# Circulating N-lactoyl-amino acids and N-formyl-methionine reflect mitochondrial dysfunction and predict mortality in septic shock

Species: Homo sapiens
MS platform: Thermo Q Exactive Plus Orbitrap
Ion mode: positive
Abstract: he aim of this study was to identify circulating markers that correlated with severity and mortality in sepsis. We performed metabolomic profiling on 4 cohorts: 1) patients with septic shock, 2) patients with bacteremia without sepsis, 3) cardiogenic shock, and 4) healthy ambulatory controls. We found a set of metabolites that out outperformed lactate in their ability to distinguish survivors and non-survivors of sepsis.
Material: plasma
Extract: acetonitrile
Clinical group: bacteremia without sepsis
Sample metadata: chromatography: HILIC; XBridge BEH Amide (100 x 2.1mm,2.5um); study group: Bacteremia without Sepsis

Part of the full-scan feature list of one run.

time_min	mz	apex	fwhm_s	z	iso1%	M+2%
5.15	104.053	1.1e5	12	-	-	-
5.15	87.044	1.1e5	6	-	-	-
5.15	337.142	1.0e5	19	-	-	-
5.15	123.085	9.3e4	18	-	-	-
5.15	782.567	9.2e4	23	-	-	-
5.15	265.031	9.0e4	5	-	-	-
5.15	330.118	8.1e4	7	-	-	-
5.15	418.156	7.2e4	10	-	-	-
5.15	185.056	7.1e4	18	-	-	-
5.15	283.116	6.8e4	5	-	-	-
5.15	806.567	6.5e4	9	-	-	-
5.15	113.071	6.5e4	45	-	-	-
5.15	195.121	6.0e4	32	-	-	-
5.15	177.033	4.9e4	6	-	-	-
5.15	385.149	4.6e4	7	-	-	-
5.17	150.058	8.5e5	9	1	6	-
5.17	334.093	7.1e5	7	1	13	-
5.17	163.060	5.2e5	9	-	-	-
5.17	123.055	4.5e5	6	-	-	-
5.17	151.070	3.8e5	9	-	-	-
5.17	133.032	2.5e5	10	-	-	-
5.17	294.100	2.2e5	6	-	-	-
5.17	102.045	2.1e5	10	-	-	-
5.17	340.113	1.8e5	6	-	-	-
5.17	169.080	1.6e5	7	-	-	-
5.17	203.114	1.2e5	8	-	-	-
5.17	210.073	1.0e5	14	-	-	-
5.17	158.045	9.5e4	5	-	-	-
5.17	549.035	8.9e4	5	-	-	-
5.17	390.085	7.8e4	5	-	-	-
5.17	133.097	4.8e4	9	-	-	-
5.19	80.049	7.8e5	32	1	7	-
5.19	97.028	7.5e5	9	-	-	-
5.19	317.056	7.4e5	13	1	12	-
5.19	127.039	7.1e5	10	-	-	-
5.19	120.081	6.7e5	16	-	-	-
5.19	89.042	4.6e5	9	-	-	-
5.19	168.096	4.5e5	13	-	-	-
5.19	458.202	3.9e5	5	-	-	-
5.19	248.090	3.5e5	6	-	-	-
5.19	463.157	3.1e5	6	-	-	-
5.19	130.050	3.0e5	17	-	-	-
5.19	339.038	2.9e5	12	-	-	-
5.19	169.061	2.7e5	22	-	-	-
5.19	758.569	2.4e5	21	1	58	-
5.19	109.029	2.3e5	10	-	-	-
5.19	315.082	2.2e5	7	-	-	-
5.19	192.069	1.9e5	7	-	-	-
5.19	371.125	1.7e5	5	-	-	-
5.19	370.063	1.7e5	6	-	-	-
5.19	275.021	1.6e5	5	-	-	-
5.19	386.146	1.5e5	9	-	-	-
5.19	293.098	1.3e5	6	-	-	-
5.19	133.059	1.3e5	12	-	-	-
5.19	124.039	1.2e5	20	-	-	-
5.19	150.086	1.1e5	12	-	-	-
5.19	214.118	1.1e5	11	-	-	-
5.19	259.092	9.6e4	6	-	-	-
5.19	185.103	8.8e4	9	-	-	-
5.19	142.050	8.7e4	10	-	-	-
5.19	195.088	7.4e4	19	-	-	-
5.19	86.032	7.4e4	9	-	-	-
5.19	184.133	6.7e4	6	-	-	-
5.19	209.092	6.6e4	14	-	-	-
5.19	115.039	5.9e4	8	-	-	-
5.21	277.089	7.9e5	6	-	-	-
5.21	254.088	6.2e5	6	-	-	-
5.21	106.075	2.7e5	5	-	-	-
5.21	365.105	2.7e5	5	-	-	-
5.21	246.170	2.5e5	7	-	-	-
5.21	232.118	2.0e5	3	-	-	-
5.21	105.068	1.8e5	7	-	-	-
5.21	498.086	1.7e5	9	-	-	-
5.21	188.092	1.6e5	11	-	-	-
5.21	276.070	1.5e5	5	-	-	-
5.21	281.164	1.4e5	5	-	-	-
5.21	409.112	1.3e5	6	-	-	-
5.21	483.147	9.6e4	7	-	-	-
5.21	167.090	9.2e4	15	-	-	-
5.21	291.118	9.1e4	8	-	-	-
5.21	431.165	8.6e4	6	-	-	-
5.21	415.132	7.8e4	10	-	-	-
5.21	224.059	7.4e4	6	-	-	-
5.21	783.571	6.9e4	12	-	-	-
5.21	786.599	6.7e4	18	-	-	-
5.21	87.100	5.4e4	14	-	-	-
5.21	108.044	5.2e4	18	-	-	-
5.21	138.066	4.1e4	17	-	-	-
5.21	135.080	4.0e4	21	-	-	-
5.23	132.066	6.2e5	7	-	-	-
5.23	197.053	2.7e5	10	-	-	-
5.23	127.032	1.6e5	6	-	-	-
5.23	231.094	8.4e4	5	-	-	-
5.23	402.053	6.9e4	8	-	-	-
5.25	162.112	7.8e5	6	-	-	-
5.25	202.082	5.9e5	6	-	-	-
5.25	283.140	4.9e5	6	1	15	-
5.25	240.061	4.3e5	6	-	-	-
5.25	372.136	3.9e5	4	-	-	-
5.25	164.092	3.7e5	7	-	-	-
5.25	202.068	2.5e5	16	-	-	-
5.25	254.100	2.5e5	6	1	19	-
5.25	191.103	2.0e5	8	-	-	-
5.25	321.081	1.6e5	6	-	-	-
5.25	281.099	1.5e5	5	-	-	-
5.25	291.107	1.4e5	4	-	-	-
5.25	307.026	1.3e5	13	-	-	-
5.25	349.150	1.2e5	6	-	-	-
5.25	311.085	1.2e5	5	-	-	-
5.25	189.123	1.0e5	7	-	-	-
5.25	112.051	9.6e4	9	-	-	-
5.25	208.088	8.9e4	6	-	-	-
5.25	225.207	4.5e4	18	-	-	-
5.25	175.119	4.3e4	7	-	-	-
5.25	313.046	4.3e4	8	-	-	-
5.27	146.092	8.1e5	7	-	-	-
5.27	127.050	6.7e5	7	-	-	-
5.27	128.071	5.8e5	7	-	-	-
5.27	191.017	4.8e5	7	-	-	-
5.27	156.077	4.1e5	18	-	-	-
5.27	198.124	3.5e5	5	-	-	-
5.27	271.092	3.1e5	6	-	-	-
5.27	161.038	2.8e5	6	-	-	-
5.27	190.107	2.8e5	8	-	-	-
5.27	318.095	2.3e5	5	-	-	-
5.27	242.113	1.6e5	6	-	-	-
5.27	316.102	1.4e5	6	-	-	-
5.27	208.118	1.2e5	6	-	-	-
5.27	249.085	1.1e5	8	-	-	-
5.27	287.070	1.1e5	7	-	-	-
5.27	136.062	1.0e5	14	-	-	-
5.27	72.044	1.0e5	21	-	-	-
5.27	307.138	9.7e4	4	-	-	-
5.27	326.124	8.3e4	7	-	-	-
5.27	136.037	7.6e4	6	-	-	-
5.27	159.113	6.4e4	16	-	-	-
5.27	82.053	6.1e4	41	-	-	-
5.27	232.044	6.0e4	5	-	-	-
5.27	244.093	5.2e4	5	-	-	-
5.27	73.076	4.9e4	10	-	-	-
5.29	160.097	7.8e5	11	-	-	-
5.29	205.118	7.7e5	7	1	9	-
5.29	262.128	7.5e5	6	1	11	-
5.29	215.139	7.5e5	20	1	13	-
5.29	285.156	5.7e5	6	-	-	-
5.29	334.139	4.3e5	6	-	-	-
5.29	110.071	3.5e5	7	-	-	-
5.29	210.062	2.8e5	6	-	-	-
5.29	337.064	2.6e5	6	-	-	-
5.29	270.121	2.3e5	5	-	-	-
5.29	268.148	1.9e5	5	-	-	-
5.29	227.139	1.8e5	8	-	-	-
5.29	162.103	1.6e5	5	-	-	-
5.29	213.123	1.4e5	7	-	-	-
5.29	258.108	1.3e5	7	-	-	-
5.29	244.118	1.2e5	5	-	-	-
5.29	170.033	1.2e5	5	-	-	-
5.29	227.103	1.0e5	15	-	-	-
5.29	304.157	9.9e4	6	-	-	-
5.29	194.102	8.7e4	18	-	-	-
5.29	111.092	8.0e4	26	-	-	-
5.29	267.120	8.0e4	5	-	-	-
5.29	332.102	7.1e4	13	-	-	-
5.29	216.123	7.1e4	12	-	-	-
5.29	170.081	6.0e4	6	-	-	-
5.29	172.097	5.3e4	15	-	-	-
5.29	89.071	5.0e4	18	-	-	-
5.29	243.134	4.8e4	8	-	-	-
5.29	130.159	4.3e4	10	-	-	-
5.29	126.066	4.2e4	10	-	-	-
5.29	101.035	4.1e4	12	-	-	-
5.29	228.232	4.0e4	11	-	-	-
5.31	88.076	5.5e5	40	-	-	-
5.31	267.109	3.6e5	5	-	-	-
5.31	228.098	2.5e5	5	-	-	-
5.31	346.222	2.3e5	6	1	20	-
5.31	245.161	2.0e5	7	-	-	-
5.31	161.128	1.8e5	8	-	-	-
5.31	257.149	7.4e4	7	-	-	-
5.31	172.072	6.6e4	19	-	-	-
5.31	278.123	6.6e4	5	-	-	-
5.31	176.128	6.5e4	12	-	-	-
5.31	226.155	6.0e4	6	-	-	-
5.31	503.278	6.0e4	7	-	-	-
5.31	142.123	5.5e4	20	-	-	-
5.31	224.095	5.3e4	6	-	-	-
5.31	345.128	4.9e4	5	-	-	-
5.31	76.076	4.7e4	7	-	-	-
5.31	399.187	4.3e4	5	-	-	-
5.31	120.056	4.2e4	7	-	-	-
5.31	230.150	3.5e4	6	-	-	-
5.33	233.063	6.3e5	7	-	-	-
5.33	212.999	3.9e5	9	-	-	-
5.33	195.038	2.3e5	7	-	-	-
5.33	381.027	1.9e5	5	-	-	-
5.33	344.206	1.1e5	12	-	-	-
5.33	218.081	1.1e5	6	-	-	-
5.33	252.143	9.5e4	6	-	-	-
5.33	216.098	7.0e4	5	-	-	-
5.34	117.066	8.0e5	7	1	7	-
5.34	125.004	5.7e5	6	-	-	-
5.34	159.076	4.9e5	6	-	-	-
5.34	167.027	4.5e5	6	-	-	-
5.34	194.118	4.5e5	38	-	-	-
5.34	559.046	4.0e5	5	1	28	-
5.34	230.186	3.9e5	8	1	11	-
5.34	131.081	3.7e5	6	-	-	-
5.34	126.012	3.1e5	6	-	-	-
5.34	324.058	2.8e5	6	-	-	-
5.34	93.065	2.5e5	7	-	-	-
5.34	140.999	1.5e5	6	-	-	-
5.34	368.048	1.5e5	6	-	-	-
5.34	531.181	1.3e5	5	-	-	-
5.34	112.022	1.3e5	6	-	-	-
5.34	138.761	1.1e5	5	-	-	-
5.34	140.016	9.3e4	6	-	-	-
5.34	175.144	9.1e4	7	-	-	-
5.34	352.053	9.0e4	5	-	-	-
5.34	184.058	8.6e4	5	-	-	-
5.34	255.108	6.6e4	5	-	-	-
5.34	207.080	5.8e4	5	-	-	-
5.34	176.092	5.6e4	8	-	-	-
5.34	318.059	5.3e4	6	-	-	-
5.34	349.073	5.1e4	5	-	-	-
5.34	150.038	5.0e4	5	-	-	-
5.34	272.134	4.0e4	5	-	-	-
5.34	158.117	3.5e4	7	-	-	-
5.36	228.973	1.3e5	5	-	-	-
5.36	407.221	1.1e5	5	-	-	-
5.36	160.108	1.0e5	5	-	-	-
5.36	324.115	7.5e4	8	-	-	-
5.36	184.090	6.5e4	10	-	-	-
5.36	104.992	5.4e4	8	-	-	-
5.36	182.092	5.4e4	8	-	-	-
5.36	279.159	3.7e4	8	-	-	-
5.36	314.146	3.6e4	6	-	-	-
5.38	219.026	8.4e5	5	-	-	-
5.38	225.047	3.6e5	4	-	-	-
5.38	375.098	2.2e5	7	-	-	-
5.38	218.042	1.6e5	7	-	-	-
5.38	446.135	1.4e5	4	-	-	-
5.38	402.098	7.3e4	5	-	-	-
5.38	117.102	3.7e4	7	-	-	-
5.41	120.066	6.8e5	11	-	-	-
5.41	203.139	4.8e5	4	-	-	-
5.41	630.965	3.3e5	5	-	-	-
5.41	244.947	2.9e5	8	-	-	-
5.43	261.144	1.4e5	6	-	-	-
5.43	198.053	1.4e5	5	-	-	-
5.45	267.110	5.8e5	13	-	-	-
5.45	182.058	4.4e5	6	-	-	-
5.45	274.910	3.3e5	15	-	-	-
5.45	279.110	1.5e5	12	-	-	-
5.45	169.960	1.4e5	13	-	-	-
5.45	314.845	1.2e5	5	-	-	-
5.45	378.785	1.2e5	6	-	-	-
5.45	179.982	1.1e5	6	-	-	-
5.45	232.073	1.1e5	12	-	-	-
5.46	374.809	7.2e5	15	-	-	-
5.46	414.897	5.9e5	10	-	-	-
5.46	472.785	5.6e5	14	-	-	-
5.46	256.982	5.0e5	8	-	-	-
5.46	630.780	4.1e5	13	-	-	-
5.46	214.084	4.1e5	6	-	-	-
5.46	428.795	3.5e5	14	-	-	-
5.46	166.951	3.3e5	13	-	-	-
5.46	570.762	3.1e5	6	-	-	-
5.46	668.736	3.0e5	6	-	-	-
5.46	608.717	2.7e5	12	-	-	-
5.46	474.764	2.5e5	6	-	-	-
5.46	766.712	2.4e5	12	-	-	-
5.46	532.806	2.1e5	13	-	-	-
5.46	93.065	2.0e5	4	-	-	-
5.46	114.893	2.0e5	14	-	-	-
5.46	706.695	1.9e5	6	-	-	-
5.46	356.855	1.8e5	12	-	-	-
5.46	416.895	1.7e5	10	-	-	-
5.46	572.760	1.7e5	6	-	-	-
5.46	632.760	1.7e5	13	-	-	-
5.46	526.772	1.6e5	14	-	-	-
5.46	263.002	1.5e5	11	-	-	-
5.46	454.832	1.2e5	13	-	-	-
5.46	552.809	1.1e5	6	-	-	-
5.46	390.858	1.1e5	12	-	-	-
5.46	191.982	1.0e5	6	-	-	-
5.46	193.998	8.5e4	6	-	-	-
5.46	512.739	6.7e4	6	-	-	-
5.46	212.956	6.7e4	7	-	-	-
5.48	472.804	9.4e5	13	-	-	-
5.48	764.737	8.9e5	9	1	20	38
5.48	486.837	7.7e5	12	1	9	50
5.48	628.803	7.3e5	12	1	15	48
5.48	112.896	7.2e5	15	-	-	-
5.48	530.827	7.1e5	12	-	-	-
5.48	136.933	6.8e5	12	-	-	-
5.48	318.878	6.6e5	12	-	-	-
5.48	234.907	6.1e5	9	-	-	-
5.48	532.844	6.0e5	8	1	14	-
5.48	176.869	5.3e5	7	-	-	-
5.48	434.867	5.2e5	9	-	-	-
5.48	220.901	5.0e5	13	-	-	-
5.48	234.929	4.7e5	5	-	-	-
5.48	584.814	4.5e5	10	-	-	-
5.48	77.927	4.5e5	6	-	-	-
5.48	822.779	4.1e5	8	-	-	-
5.48	630.824	4.1e5	8	-	-	-
5.48	862.714	4.1e5	9	1	25	67
5.48	824.777	3.2e5	7	-	-	-
5.48	294.879	3.1e5	13	-	-	-
5.48	136.887	2.9e5	13	-	-	-
5.48	136.992	2.8e5	6	-	-	-
5.48	376.806	2.8e5	14	-	-	-
5.48	512.874	2.7e5	10	-	-	-
5.48	234.901	2.6e5	7	-	-	-
5.48	804.671	2.6e5	12	1	53	-
5.48	962.684	2.3e5	5	-	-	-
5.48	176.865	2.1e5	7	-	-	-
5.48	610.851	2.0e5	7	-	-	-
5.48	624.749	2.0e5	13	-	-	-
5.48	632.782	2.0e5	13	-	-	-
5.48	474.802	1.8e5	12	-	-	-
5.48	586.812	1.7e5	10	-	-	-
5.48	432.851	1.6e5	13	-	-	-
5.48	920.754	1.6e5	5	-	-	-
5.48	140.942	1.6e5	10	-	-	-
5.48	236.903	1.5e5	9	-	-	-
5.48	728.801	1.4e5	7	-	-	-
5.48	687.724	1.3e5	7	-	-	-
5.48	922.752	1.3e5	5	-	-	-
5.48	416.855	1.3e5	10	-	-	-
5.48	236.905	1.2e5	7	-	-	-
5.48	688.719	1.2e5	9	-	-	-
5.48	178.865	1.2e5	14	-	-	-
5.48	222.900	1.1e5	12	-	-	-
5.48	234.797	1.1e5	9	-	-	-
5.48	514.833	1.0e5	9	-	-	-
5.48	94.925	9.9e4	7	-	-	-
5.48	158.040	9.1e4	12	-	-	-
5.48	182.888	8.7e4	9	-	-	-
5.48	196.961	8.6e4	6	-	-	-
5.48	902.647	7.5e4	7	-	-	-
5.48	176.889	7.4e4	10	-	-	-
5.50	122.925	8.5e5	13	-	-	-
5.50	336.872	3.2e5	13	-	-	-
5.50	960.691	2.2e5	9	-	-	-
5.50	265.035	2.1e5	6	-	-	-
5.50	138.934	1.9e5	9	-	-	-
5.50	670.758	1.3e5	7	-	-	-
5.50	308.849	1.2e5	13	-	-	-
5.50	708.692	1.1e5	8	-	-	-
5.50	589.749	1.1e5	10	-	-	-
5.50	514.872	1.1e5	7	-	-	-
5.50	83.222	9.5e4	9	-	-	-
5.52	687.888	8.9e5	6	-	-	-
5.52	589.911	6.9e5	6	-	-	-
5.52	292.970	6.8e5	5	-	-	-
5.52	464.905	6.4e5	6	-	-	-
5.52	491.934	6.3e5	6	-	-	-
5.52	401.855	6.2e5	7	-	-	-
5.52	690.898	6.1e5	6	-	-	-
5.52	390.947	4.9e5	6	-	-	-
5.52	194.905	4.8e5	13	-	-	-
5.52	689.888	4.8e5	6	-	-	-
5.52	84.911	4.3e5	13	-	-	-
5.52	494.944	3.9e5	5	-	-	-
5.52	406.864	3.8e5	6	-	-	-
5.52	306.889	3.7e5	6	-	-	-
5.52	395.955	3.7e5	5	-	-	-
5.52	756.838	3.7e5	6	-	-	-
5.52	591.909	3.6e5	5	-	-	-
5.52	698.797	3.5e5	6	-	-	-
5.52	324.918	3.5e5	7	-	-	-
5.52	132.066	3.5e5	6	-	-	-
5.52	684.878	3.3e5	5	-	-	-
5.52	300.988	3.2e5	5	-	-	-
5.52	692.898	3.1e5	5	-	-	-
5.52	121.923	3.0e5	13	-	-	-
5.52	368.926	3.0e5	6	-	-	-
5.52	532.825	2.7e5	13	-	-	-
5.52	109.917	2.4e5	12	-	-	-
5.52	138.933	2.4e5	13	-	-	-
5.52	785.864	2.2e5	5	-	-	-
5.52	753.828	2.2e5	5	-	-	-
5.52	321.908	2.1e5	7	-	-	-
5.52	600.819	2.1e5	6	-	-	-
5.52	721.923	2.0e5	5	-	-	-
5.52	98.926	1.9e5	15	-	-	-
5.52	303.879	1.9e5	5	-	-	-
5.52	488.923	1.9e5	5	-	-	-
5.52	464.887	1.9e5	5	-	-	-
5.52	562.863	1.9e5	7	-	-	-
5.52	348.957	1.8e5	5	-	-	-
5.52	207.977	1.7e5	5	-	-	-
5.52	564.881	1.7e5	5	-	-	-
5.52	597.809	1.7e5	5	-	-	-
5.52	363.900	1.6e5	6	-	-	-
5.52	226.941	1.6e5	6	-	-	-
5.52	79.990	1.6e5	14	-	-	-
5.52	755.827	1.6e5	6	-	-	-
5.52	124.923	1.5e5	13	-	-	-
